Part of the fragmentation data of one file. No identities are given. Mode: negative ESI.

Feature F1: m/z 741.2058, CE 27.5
strong (>30%): 457.1140 337.0718 119.0505 217.0143
medium (5-30%): 458.1175 367.0826 93.0347 189.0195 338.0755 161.0247 577.1570 145.0298 231.0299 173.0246 163.0403 117.0349 475.1242 379.0822 595.1674 175.0039
weak (<5%): 247.0247 355.0828

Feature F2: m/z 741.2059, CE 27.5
strong (>30%): 457.1140 337.0720 119.0505 217.0143
medium (5-30%): 458.1173 93.0347 367.0826 189.0195 161.0248 577.1573 145.0298 163.0404 338.0755 173.0248 231.0299 475.1246 117.0348 379.0828 175.0040 595.1672
weak (<5%): 243.0301 355.0820

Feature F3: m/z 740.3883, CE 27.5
strong (>30%): 61.9883

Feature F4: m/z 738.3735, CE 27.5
strong (>30%): 61.9883

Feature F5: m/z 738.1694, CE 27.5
strong (>30%): 447.0933 142.0665 300.0276 204.0668 301.0349 246.0771
medium (5-30%): 186.0563 271.0247 255.0298 448.0966 151.0040 158.0613
weak (<5%): 178.9988 243.0302

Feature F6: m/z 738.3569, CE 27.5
strong (>30%): 61.9883
weak (<5%): 209.1185

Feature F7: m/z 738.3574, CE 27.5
strong (>30%): 61.9883

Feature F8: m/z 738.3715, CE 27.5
strong (>30%): 61.9883

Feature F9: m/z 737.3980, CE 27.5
strong (>30%): 209.1185 61.9883
medium (5-30%): 227.1291 210.1218 59.0138
weak (<5%): 253.0927 151.0041 71.0139 83.0503

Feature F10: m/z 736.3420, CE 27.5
strong (>30%): 61.9883

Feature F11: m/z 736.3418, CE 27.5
strong (>30%): 61.9883

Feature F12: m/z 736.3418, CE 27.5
strong (>30%): 61.9883

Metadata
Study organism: Ziziphus jujuba
MS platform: Q Exactive
Dataset: Reference metabolome of Ziziphus jujuba, several tissues, redundant spectra removed
